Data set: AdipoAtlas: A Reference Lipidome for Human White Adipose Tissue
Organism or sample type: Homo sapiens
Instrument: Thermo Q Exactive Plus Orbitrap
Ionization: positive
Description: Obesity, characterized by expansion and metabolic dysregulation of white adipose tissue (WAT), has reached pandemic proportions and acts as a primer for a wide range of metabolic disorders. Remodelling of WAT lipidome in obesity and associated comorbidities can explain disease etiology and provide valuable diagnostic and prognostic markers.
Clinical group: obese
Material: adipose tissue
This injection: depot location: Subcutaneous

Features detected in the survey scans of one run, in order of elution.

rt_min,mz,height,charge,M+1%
0.21,127.112,9.8e5,-,-
0.21,113.024,8.0e5,-,-
0.22,123.079,5.9e6,1,6
0.22,215.089,2.0e6,-,-
0.22,127.087,1.2e6,-,-
0.22,159.076,9.5e5,-,-
0.22,127.039,8.8e5,-,-
0.22,139.075,8.8e5,-,-
0.22,120.056,7.1e5,-,-
0.23,129.091,1.4e6,-,-
0.23,109.029,1.2e6,-,-
0.23,149.023,1.1e6,-,-
0.23,115.076,9.4e5,-,-
0.23,111.081,9.2e5,-,-
0.24,125.096,1.2e6,-,-
0.27,160.023,2.0e6,-,-
0.27,143.107,1.2e6,-,-
0.28,159.031,1.6e6,-,-
0.28,126.023,1.4e6,-,-
0.28,101.097,1.0e6,-,-
0.31,123.079,2.8e6,-,-
0.31,115.039,7.3e5,-,-
0.32,143.107,1.2e6,-,-
0.32,113.060,1.2e6,-,-
0.32,109.029,1.0e6,-,-
0.32,298.082,6.1e5,-,-
0.33,109.102,1.1e6,-,-
0.33,208.043,6.5e5,1,10
0.34,124.087,2.1e6,-,-
0.34,170.027,1.5e6,-,-
0.34,142.996,6.8e5,-,-
0.35,126.023,1.2e6,-,-
0.35,123.117,7.1e5,-,-
0.37,297.082,3.0e6,-,-
0.37,225.060,2.9e6,-,-
0.37,160.023,1.8e6,-,-
0.37,119.086,1.2e6,-,-
0.37,115.039,8.2e5,-,-
0.37,139.075,7.5e5,-,-
0.37,155.070,6.9e5,-,-
0.37,214.070,1.9e6,-,-
0.37,226.042,6.7e5,-,-
0.40,225.043,4.6e6,-,-
0.40,215.089,1.6e6,-,-
0.40,170.027,1.5e6,-,-
0.40,101.024,9.9e5,-,-
0.40,208.043,5.9e5,-,-
0.41,101.097,1.2e6,-,-
0.41,113.024,9.9e5,-,-
0.41,115.076,6.3e5,-,-
0.42,123.079,6.6e5,-,-
0.44,115.076,5.9e5,-,-
0.46,113.024,7.6e5,-,-
0.47,111.081,5.5e5,-,-
0.50,234.135,1.2e6,-,-
0.50,125.096,1.1e6,-,-
0.50,212.176,5.7e6,-,-
0.50,126.092,5.3e6,-,-
0.50,207.161,5.2e6,-,-
0.50,275.187,4.4e6,-,-
0.50,233.176,4.3e6,-,-
0.50,277.202,4.3e6,-,-
0.50,151.098,4.2e6,-,-
0.50,227.175,3.9e6,-,-
0.50,140.107,3.8e6,-,-
0.50,289.202,3.6e6,-,-
0.50,199.181,3.4e6,-,-
0.50,195.124,3.3e6,-,-
0.50,170.118,3.3e6,-,-
0.50,305.197,3.2e6,-,-
0.50,125.071,3.1e6,-,-
0.50,288.182,3.1e6,-,-
0.50,101.071,3.1e6,-,-
0.50,279.218,3.1e6,-,-
0.50,132.102,3.1e6,-,-
0.50,144.102,3.0e6,-,-
0.50,232.156,3.0e6,-,-
0.50,140.082,2.9e6,-,-
0.50,302.198,2.8e6,-,-
0.50,281.197,2.7e6,-,-
0.50,218.140,2.7e6,-,-
0.50,184.133,2.7e6,-,-
0.50,206.140,2.7e6,-,-
0.50,142.098,2.7e6,-,-
0.50,251.150,2.7e6,-,-
0.50,274.166,2.6e6,-,-
0.50,118.087,2.5e6,-,-
0.50,200.201,2.5e6,-,-
0.50,260.187,2.5e6,-,-
0.50,278.198,2.4e6,-,-
0.50,320.233,2.3e6,-,-
0.50,317.234,2.3e6,-,-
0.50,308.233,2.3e6,-,-
0.50,204.124,2.3e6,-,-
0.50,320.208,2.2e6,-,-
0.50,152.107,2.2e6,-,-
0.50,248.151,2.2e6,-,-
0.50,277.166,2.1e6,-,-
0.50,330.229,2.1e6,-,-
0.50,314.198,2.1e6,-,-
0.50,228.196,2.1e6,-,-
0.50,212.165,2.0e6,-,-
0.50,332.208,2.0e6,-,-
0.50,156.102,2.0e6,-,-
0.50,304.238,2.0e6,-,-
0.50,260.151,1.9e6,-,-
0.50,130.086,1.9e6,-,-
0.50,334.224,1.9e6,-,-
0.50,138.091,1.9e6,-,-
0.50,190.109,1.9e6,-,-
0.50,228.160,1.9e6,-,-
0.50,237.135,1.9e6,-,-
0.50,237.233,1.8e6,-,-
0.50,272.187,1.8e6,-,-
0.50,346.224,1.8e6,-,-
0.50,122.097,1.7e6,-,-
0.50,317.197,1.7e6,-,-
0.50,294.254,1.7e6,-,-
0.50,174.149,1.7e6,-,-
0.50,196.170,1.7e6,-,-
0.50,146.118,1.7e6,-,-
0.50,273.207,1.7e6,-,-
0.50,306.229,1.7e6,-,-
0.50,216.124,1.6e6,-,-
0.50,226.216,1.6e6,-,-
0.50,117.103,1.5e6,-,-
0.50,335.244,1.5e6,-,-
0.50,128.082,1.5e6,-,-
0.50,194.154,1.3e6,-,-
0.52,103.956,2.2e6,-,-
0.52,121.966,1.2e6,-,-
0.52,105.954,1.0e6,-,-
0.57,214.084,7.5e5,-,-
0.60,149.023,6.7e5,-,-
0.60,182.985,5.8e5,-,-
0.61,210.058,1.4e6,-,-
0.65,118.065,2.2e6,1,9
0.65,214.095,6.7e5,-,-
0.69,100.076,6.0e6,-,-
0.69,214.085,7.2e5,-,-
0.69,215.089,7.0e5,-,-
0.76,125.986,1.5e6,-,-
0.76,167.013,1.2e6,1,6
0.76,228.069,6.8e5,1,10
0.76,101.080,6.2e5,1,5
0.79,125.986,1.5e6,-,-
0.80,199.189,1.3e6,-,-
0.80,214.095,6.4e5,-,-
0.83,100.076,5.1e6,-,-
0.83,118.065,2.2e6,-,-
0.87,105.954,6.0e5,-,-
0.88,288.922,7.5e5,-,-
0.90,118.123,4.3e6,-,-
0.91,214.085,7.1e5,-,-
0.94,738.950,1.1e6,-,-
0.94,657.887,9.2e5,-,-
0.94,517.646,6.9e5,-,-
0.95,498.310,4.4e6,3,77
0.95,439.609,2.0e6,3,70
0.95,424.933,9.0e5,-,-
0.95,701.411,7.2e5,-,-
0.95,679.900,7.0e5,-,-
0.95,512.986,4.3e6,3,75
0.95,503.294,2.9e6,-,-
0.95,452.780,1.6e6,2,36
0.95,586.363,9.6e5,3,74
0.95,463.284,9.0e5,3,64
0.95,571.688,8.8e5,3,75
0.95,465.778,8.7e5,-,-
0.95,529.313,8.0e5,3,85
0.95,492.635,7.4e5,-,-
0.95,443.765,7.1e5,-,-
0.95,267.183,6.1e5,-,-
0.96,159.028,3.6e6,-,-
0.96,218.920,3.5e6,-,-
0.96,430.265,3.3e6,2,47
0.96,547.320,3.0e6,1,21
0.96,694.924,2.7e6,2,57
0.96,591.346,2.4e6,2,57
0.96,542.337,2.1e6,1,18
0.96,635.372,2.0e6,-,-
0.96,132.077,2.0e6,-,-
0.96,613.359,2.0e6,2,68
0.96,569.835,1.8e6,-,-
0.96,525.809,1.4e6,-,-
0.96,499.962,1.3e6,3,66
0.96,738.449,1.2e6,-,-
0.96,455.936,1.0e6,3,81
0.96,556.860,1.0e6,-,-
0.96,543.005,1.0e6,-,-
0.96,423.777,9.5e5,-,-
0.96,448.609,8.6e5,-,-
0.96,381.727,7.3e5,-,-
0.96,549.798,7.2e5,-,-
0.96,467.764,7.1e5,-,-
0.96,377.726,6.9e5,-,-
0.96,551.820,6.8e5,-,-
0.96,543.988,6.3e5,-,-
0.96,463.768,6.1e5,-,-
0.97,468.960,4.6e6,3,67
